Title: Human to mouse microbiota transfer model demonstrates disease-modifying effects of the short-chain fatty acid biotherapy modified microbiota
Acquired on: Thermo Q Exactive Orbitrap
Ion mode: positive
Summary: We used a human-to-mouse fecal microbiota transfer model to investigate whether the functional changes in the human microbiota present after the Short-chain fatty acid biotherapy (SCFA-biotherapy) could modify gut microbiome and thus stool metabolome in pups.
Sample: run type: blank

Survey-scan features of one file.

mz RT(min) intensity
182.082 10.19 9.0e4
968.775 10.19 8.5e4
171.105 10.19 8.1e4
214.129 10.19 7.9e4
236.129 10.19 7.4e4
141.066 10.19 7.4e4
142.098 10.20 8.8e4
187.145 10.20 8.6e4
118.065 10.20 8.3e4
168.070 10.20 7.6e4
256.177 10.20 7.6e4
244.130 10.22 1.5e5
822.794 10.22 1.1e5
228.233 10.22 1.0e5
275.174 10.22 9.3e4
252.159 10.22 8.8e4
143.082 10.22 8.6e4
168.077 10.22 8.5e4
100.109 10.22 8.0e4
134.081 10.23 1.6e5
546.795 10.23 1.4e5
125.071 10.23 1.0e5
302.566 10.23 9.3e4
196.097 10.23 9.1e4
156.114 10.23 8.4e4
157.061 10.23 8.4e4
389.813 10.23 7.5e4
187.108 10.25 1.3e5
148.040 10.25 1.2e5
411.156 10.25 1.0e5
766.806 10.26 1.0e5
131.082 10.26 1.0e5
636.785 10.26 1.0e5
237.135 10.26 8.9e4
206.103 10.26 8.7e4
195.066 10.26 8.7e4
674.839 10.28 1.2e5
472.357 10.28 1.1e5
182.082 10.28 9.2e4
272.113 10.28 8.9e4
228.087 10.28 8.1e4
169.086 10.28 7.6e4
212.062 10.30 1.8e5
245.150 10.30 9.4e4
194.094 10.30 9.0e4
614.805 10.30 8.0e4
202.119 10.31 1.1e5
679.573 10.31 9.9e4
252.917 10.31 9.8e4
586.784 10.31 8.3e4
471.350 10.33 2.5e5
212.140 10.33 1.9e5
249.159 10.33 9.3e4
127.087 10.33 8.3e4
648.818 10.33 8.1e4
220.134 10.34 2.6e5
213.124 10.34 2.1e5
159.113 10.34 1.4e5
174.161 10.34 1.3e5
256.166 10.34 1.2e5
227.199 10.34 1.2e5
352.876 10.34 1.2e5
676.814 10.34 1.0e5
340.226 10.36 2.5e5
183.102 10.36 8.6e4
357.283 10.36 8.6e4
777.796 10.36 7.9e4
240.123 10.36 7.4e4
202.108 10.37 1.0e5
279.232 10.37 8.3e4
210.136 10.37 7.9e4
151.626 10.39 1.4e5
210.124 10.39 1.2e5
255.146 10.39 1.1e5
165.103 10.39 9.3e4
652.759 10.39 9.0e4
494.285 10.39 8.9e4
112.112 10.39 8.2e4
340.719 10.41 1.3e5
103.123 10.41 1.0e5
251.163 10.41 9.1e4
121.040 10.41 8.5e4
157.098 10.42 1.2e5
146.160 10.42 8.9e4
211.109 10.42 8.6e4
125.108 10.44 1.2e5
127.087 10.44 1.1e5
228.087 10.44 7.9e4
116.144 10.45 2.1e5
258.110 10.45 8.8e4
238.181 10.45 8.6e4
212.068 10.47 2.1e5
946.796 10.47 9.5e4
195.114 10.47 8.6e4
244.202 10.47 7.7e4
130.123 10.47 7.6e4
208.939 10.49 1.2e5
411.156 10.49 9.4e4
136.950 10.49 8.6e4
227.139 10.50 1.7e5
1136.739 10.50 1.2e5
221.117 10.50 9.7e4
614.807 10.50 8.7e4
170.141 10.50 8.2e4
822.792 10.52 1.2e5
113.071 10.52 1.2e5
252.109 10.52 9.4e4
621.857 10.52 9.2e4
648.818 10.52 8.6e4
130.050 10.53 2.5e5
264.146 10.53 1.3e5
682.520 10.53 1.1e5
120.066 10.53 8.7e4
306.168 10.55 2.3e5
340.204 10.55 1.8e5
685.828 10.55 1.3e5
113.335 10.55 7.8e4
212.068 10.56 2.1e5
401.248 10.56 1.2e5
147.085 10.56 8.5e4
592.829 10.56 8.1e4
201.118 10.58 1.6e5
277.731 10.58 1.3e5
197.129 10.58 1.2e5
157.061 10.58 1.2e5
192.105 10.58 1.2e5
350.268 10.58 1.0e5
758.822 10.58 1.0e5
297.243 10.58 9.6e4
128.971 10.58 8.7e4
199.170 10.58 8.6e4
210.113 10.59 1.3e5
499.329 10.59 1.2e5
187.127 10.59 1.1e5
200.093 10.59 1.0e5
204.124 10.59 9.5e4
206.129 10.59 9.5e4
182.154 10.59 8.6e4
113.090 10.59 8.3e4
127.050 10.59 7.6e4
184.061 10.61 1.9e5
342.266 10.61 1.6e5
251.151 10.61 1.2e5
183.066 10.61 9.6e4
131.082 10.61 9.2e4
252.159 10.61 7.7e4
212.135 10.63 2.2e5
431.183 10.63 1.3e5
224.092 10.63 1.2e5
480.822 10.63 1.2e5
266.124 10.63 9.1e4
466.844 10.63 9.0e4
630.776 10.63 8.9e4
244.118 10.63 7.9e4
117.066 10.63 7.7e4
188.092 10.64 1.2e5
191.111 10.64 9.4e4
307.214 10.64 9.3e4
196.181 10.64 9.1e4
140.071 10.64 8.3e4
212.123 10.66 2.4e5
414.851 10.66 1.1e5
206.103 10.66 9.4e4
112.112 10.66 7.9e4
614.810 10.67 1.4e5
231.134 10.67 1.3e5
253.155 10.67 1.1e5
137.046 10.67 1.1e5
121.966 10.67 9.6e4
411.156 10.69 1.1e5
570.807 10.69 9.6e4
183.102 10.69 9.0e4
294.219 10.69 8.4e4
224.186 10.69 8.2e4
168.070 10.69 8.2e4
278.124 10.69 7.8e4
239.106 10.70 2.1e5
194.145 10.70 2.0e5
906.775 10.70 1.1e5
128.936 10.70 1.0e5
275.174 10.70 9.8e4
230.187 10.70 8.9e4
187.145 10.70 8.9e4
1030.779 10.70 8.2e4
236.129 10.70 8.1e4
182.024 10.70 7.4e4
90.091 10.72 2.2e5
245.150 10.72 1.2e5
226.181 10.72 7.9e4
472.380 10.74 9.8e4
209.103 10.74 9.4e4
182.082 10.74 8.6e4
454.382 10.75 9.7e4
317.173 10.75 8.7e4
143.082 10.75 8.2e4
223.118 10.75 8.0e4
452.358 10.77 1.3e5
118.065 10.77 1.1e5
679.451 10.77 9.6e4
200.176 10.77 9.5e4
210.136 10.77 8.9e4
155.129 10.77 8.3e4
398.229 10.77 7.9e4
204.088 10.78 1.5e5
309.660 10.78 1.2e5
229.155 10.78 8.5e4
105.070 10.80 1.3e5
252.917 10.80 1.1e5
769.810 10.80 1.0e5
462.851 10.80 9.9e4
257.100 10.80 9.5e4
208.062 10.80 8.5e4
131.082 10.81 1.0e5
171.121 10.81 9.7e4
204.124 10.81 9.5e4
195.114 10.81 8.9e4
104.074 10.81 8.4e4
192.157 10.83 1.4e5
350.268 10.83 1.1e5
679.573 10.83 1.0e5
146.159 10.83 1.0e5
340.315 10.85 1.2e5
137.060 10.85 1.2e5
187.145 10.85 1.0e5
245.151 10.85 8.9e4
238.144 10.88 1.0e5
196.108 10.88 1.0e5
244.118 10.88 8.9e4
176.092 10.88 7.8e4
170.140 10.89 8.0e4
320.172 10.89 7.9e4
509.278 10.91 1.0e5
179.107 10.91 9.9e4
168.067 10.91 9.4e4
200.093 10.92 1.1e5
168.114 10.92 9.7e4
676.813 10.92 9.3e4
130.123 10.92 8.2e4
401.248 10.94 9.1e4
990.758 10.94 8.4e4
453.259 10.94 8.1e4
212.068 10.96 2.1e5
340.204 10.96 1.5e5
227.199 10.96 1.2e5
226.192 10.96 9.7e4
265.178 10.96 9.6e4
354.181 10.96 9.5e4
120.066 10.96 9.1e4
135.044 10.96 8.1e4
242.187 10.96 7.4e4
398.873 10.97 1.5e5
211.109 10.97 9.7e4
238.181 10.97 9.4e4
198.113 10.97 8.2e4
155.107 10.97 8.0e4
205.102 10.99 1.8e5
85.076 10.99 1.0e5
290.885 10.99 1.0e5
149.118 10.99 9.9e4
362.023 10.99 9.7e4
168.077 10.99 7.8e4
732.797 11.00 1.1e5
168.069 11.00 1.1e5
226.108 11.00 1.1e5
112.112 11.00 1.1e5
182.154 11.00 1.1e5
146.159 11.00 1.0e5
679.452 11.00 1.0e5
120.102 11.00 9.5e4
160.181 11.00 8.6e4
705.840 11.00 8.6e4
253.082 11.02 8.9e4
758.821 11.03 1.9e5
125.071 11.03 1.0e5
255.219 11.03 9.5e4
185.202 11.03 9.3e4
203.107 11.03 8.8e4
187.127 11.03 8.4e4
184.145 11.03 8.3e4
212.123 11.05 2.5e5
413.791 11.05 1.2e5
272.113 11.05 1.1e5
682.520 11.05 1.1e5
226.119 11.05 8.5e4
208.171 11.07 9.3e4
264.146 11.07 9.0e4
769.810 11.08 1.4e5
118.050 11.08 1.4e5
290.209 11.08 1.2e5
147.085 11.08 9.0e4
206.129 11.08 8.6e4
212.176 11.10 1.9e5
250.190 11.10 1.2e5
232.129 11.10 1.1e5
307.213 11.10 1.1e5
431.182 11.10 9.1e4
166.097 11.10 8.9e4
90.055 11.10 8.4e4
284.198 11.10 7.5e4
365.207 11.11 1.3e5
199.109 11.11 1.1e5
157.029 11.11 7.7e4
620.822 11.13 1.1e5
499.328 11.13 9.7e4
242.187 11.13 8.3e4
121.040 11.13 7.4e4
173.129 11.14 1.2e5
317.172 11.14 1.2e5
685.829 11.14 1.1e5
163.133 11.14 1.0e5
158.097 11.14 8.7e4
226.130 11.14 7.5e4
210.124 11.16 1.3e5
294.219 11.16 1.1e5
174.113 11.16 1.1e5
119.090 11.16 9.4e4
256.118 11.16 9.3e4
559.857 11.16 9.2e4
153.103 11.16 8.6e4
212.055 11.17 2.0e5
449.193 11.17 1.9e5
210.088 11.17 1.6e5
148.108 11.17 1.2e5
462.851 11.17 1.2e5
171.121 11.17 1.1e5
123.045 11.17 9.8e4
187.108 11.17 9.8e4
158.118 11.17 9.1e4
676.812 11.19 1.8e5
204.124 11.19 1.1e5
895.786 11.19 7.9e4
906.775 11.21 1.4e5
579.865 11.21 9.1e4
352.877 11.21 7.6e4
850.784 11.22 1.2e5
413.862 11.22 1.2e5
766.805 11.22 1.1e5
130.134 11.22 9.3e4
171.102 11.22 9.2e4
174.161 11.24 9.3e4
357.144 11.24 8.2e4
86.096 11.24 8.0e4
106.086 11.25 1.1e5
332.869 11.25 9.1e4
179.107 11.25 8.2e4
196.108 11.25 7.5e4
130.123 11.27 9.7e4
498.342 11.27 9.2e4
398.230 11.27 8.6e4
171.124 11.27 7.5e4
128.944 11.28 1.5e5
343.155 11.28 1.2e5
612.837 11.28 1.1e5
137.046 11.28 8.4e4
811.802 11.30 1.3e5
302.565 11.30 1.1e5
228.087 11.30 7.8e4
340.194 11.32 1.9e5
227.139 11.32 1.6e5
682.520 11.32 1.4e5
188.942 11.32 1.2e5
679.573 11.32 1.1e5
853.792 11.32 1.1e5
127.087 11.32 1.0e5
411.157 11.32 9.8e4
166.097 11.32 8.2e4
121.966 11.32 8.0e4
509.278 11.32 7.9e4
246.097 11.32 7.5e4
203.107 11.33 1.3e5
705.839 11.33 1.2e5
414.851 11.33 9.0e4
141.066 11.33 7.8e4
120.102 11.33 7.8e4
170.141 11.33 7.7e4
240.134 11.35 1.4e5
187.145 11.35 9.1e4
256.129 11.36 1.3e5
125.071 11.36 1.2e5
211.144 11.36 1.0e5
401.248 11.36 8.2e4
118.050 11.38 1.1e5
188.092 11.38 1.1e5
157.061 11.38 1.0e5
290.885 11.38 9.0e4
138.055 11.39 1.2e5
238.144 11.39 1.0e5
230.187 11.39 1.0e5
679.452 11.39 1.0e5
270.133 11.39 8.7e4
147.984 11.41 1.4e5
256.166 11.41 1.2e5
1114.762 11.41 1.1e5
158.118 11.41 9.8e4
862.813 11.41 8.9e4
228.233 11.41 8.4e4
348.774 11.43 2.0e5
142.098 11.43 9.7e4
173.081 11.43 8.1e4
612.836 11.43 7.5e4
